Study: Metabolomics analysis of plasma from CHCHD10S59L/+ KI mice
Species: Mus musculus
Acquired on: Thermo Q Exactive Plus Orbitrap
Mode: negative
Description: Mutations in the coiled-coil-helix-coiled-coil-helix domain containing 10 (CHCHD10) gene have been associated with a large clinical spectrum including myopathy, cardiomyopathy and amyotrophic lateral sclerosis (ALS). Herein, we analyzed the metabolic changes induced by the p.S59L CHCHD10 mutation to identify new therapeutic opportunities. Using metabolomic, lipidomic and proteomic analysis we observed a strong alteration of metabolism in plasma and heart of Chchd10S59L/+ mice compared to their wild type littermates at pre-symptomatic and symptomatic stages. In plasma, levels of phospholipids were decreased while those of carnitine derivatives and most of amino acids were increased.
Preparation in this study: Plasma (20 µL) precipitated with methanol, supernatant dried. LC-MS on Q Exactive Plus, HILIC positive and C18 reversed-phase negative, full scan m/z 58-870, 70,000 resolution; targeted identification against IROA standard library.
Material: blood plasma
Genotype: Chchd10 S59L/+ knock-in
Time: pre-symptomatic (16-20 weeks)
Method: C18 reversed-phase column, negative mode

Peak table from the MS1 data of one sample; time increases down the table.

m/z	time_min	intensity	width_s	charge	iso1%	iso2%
232.907	0.65	1.7e5	2	-	-	-
363.889	0.65	1.7e5	2	-	-	-
504.882	0.65	1.6e5	2	-	-	-
116.985	0.65	1.5e5	3	-	-	-
328.895	0.65	1.5e5	2	-	-	-
114.988	0.65	9.2e5	2	-	-	-
564.831	0.65	9.1e5	2	-	-	-
535.823	0.65	8.6e5	2	1	26	21
386.940	0.65	7.5e5	2	-	-	-
330.840	0.65	7.0e5	2	1	16	-
308.907	0.65	6.8e5	2	-	-	-
389.887	0.65	5.8e5	2	1	33	-
516.898	0.65	5.2e5	2	-	-	-
444.820	0.65	4.8e5	2	1	39	18
551.800	0.65	4.7e5	2	-	-	-
438.865	0.65	4.0e5	2	-	-	-
678.811	0.65	3.8e5	2	-	-	-
387.941	0.65	3.4e5	2	-	-	-
294.886	0.65	3.2e5	2	-	-	-
517.899	0.65	3.0e5	2	-	-	-
452.845	0.65	3.0e5	2	-	-	-
408.866	0.65	2.9e5	2	-	-	-
422.887	0.65	2.8e5	2	1	27	-
428.843	0.65	2.7e5	2	-	-	-
518.896	0.65	2.7e5	1	-	-	-
662.834	0.65	2.7e5	2	1	55	44
460.798	0.65	2.7e5	2	-	-	-
649.804	0.65	2.6e5	2	1	41	34
376.845	0.65	2.6e5	2	-	-	-
566.825	0.65	2.4e5	1	-	-	-
612.770	0.65	2.2e5	2	-	-	-
392.888	0.65	2.1e5	2	-	-	-
694.789	0.65	1.8e5	1	-	-	-
779.762	0.65	1.8e5	1	-	-	-
634.839	0.65	1.7e5	1	1	54	-
574.778	0.65	1.6e5	2	1	46	-
792.792	0.65	1.6e5	1	1	43	-
808.770	0.65	1.5e5	1	-	-	-
568.822	0.65	1.5e5	2	-	-	-
178.948	0.66	7.6e5	3	-	-	-
278.908	0.66	6.8e5	2	1	11	43
322.887	0.66	6.4e5	3	-	-	-
262.931	0.66	5.4e5	2	1	25	59
665.781	0.66	4.1e5	2	1	23	21
292.930	0.66	3.9e5	2	1	17	-
388.937	0.66	3.4e5	2	1	29	-
681.758	0.66	3.1e5	2	-	-	-
166.924	0.66	2.5e5	3	-	-	-
344.890	0.66	2.1e5	2	-	-	-
276.954	0.66	2.0e5	2	-	-	-
618.861	0.66	1.9e5	1	-	-	-
552.846	0.66	1.7e5	2	-	-	-
215.868	0.66	7.3e5	3	-	-	-
197.902	0.66	6.5e5	24	-	-	-
244.964	0.66	5.7e5	2	1	22	-
616.841	0.66	5.0e5	1	-	-	-
227.894	0.66	3.6e5	25	-	-	-
199.899	0.66	1.9e5	24	-	-	-
150.946	0.66	1.9e5	3	-	-	-
470.905	0.66	9.4e5	1	1	23	24
502.860	0.66	9.4e5	1	1	16	-
473.852	0.66	6.4e5	1	-	-	-
359.872	0.66	6.2e5	1	-	-	-
118.926	0.66	4.9e5	1	-	-	-
538.892	0.66	4.3e5	1	-	-	-
102.987	0.66	4.0e5	3	-	-	-
603.810	0.66	3.9e5	1	-	-	-
489.829	0.66	3.9e5	1	-	-	-
632.817	0.66	3.4e5	1	-	-	-
600.864	0.66	3.2e5	1	-	-	-
100.925	0.66	2.5e5	5	-	-	-
457.876	0.66	2.2e5	1	-	-	-
382.850	0.66	2.1e5	1	-	-	-
408.934	0.67	9.6e5	1	-	-	-
114.987	0.67	9.2e5	1	1	17	-
554.870	0.67	8.9e5	1	-	-	-
456.864	0.67	8.3e5	1	-	-	-
570.846	0.67	7.7e5	1	-	-	-
638.833	0.67	6.9e5	1	-	-	-
622.857	0.67	6.1e5	1	-	-	-
340.947	0.67	5.8e5	1	-	-	-
118.965	0.67	5.5e5	4	-	-	-
343.894	0.67	5.0e5	1	-	-	-
133.923	0.67	4.3e5	2	-	-	-
268.869	0.67	4.2e5	1	-	-	-
654.808	0.67	3.9e5	2	-	-	-
427.858	0.67	3.8e5	1	-	-	-
495.845	0.67	3.3e5	1	-	-	-
388.877	0.67	2.8e5	1	-	-	-
443.833	0.67	2.7e5	1	-	-	-
586.822	0.67	2.7e5	1	-	-	-
433.873	0.67	2.5e5	2	-	-	-
442.883	0.67	2.5e5	1	-	-	-
606.879	0.67	2.1e5	1	-	-	-
100.932	0.67	1.9e5	1	-	-	-
342.944	0.67	1.8e5	1	-	-	-
479.869	0.67	1.6e5	1	-	-	-
674.866	0.67	1.5e5	2	-	-	-
303.913	0.67	1.5e5	4	-	-	-
492.899	0.67	9.5e5	1	1	18	21
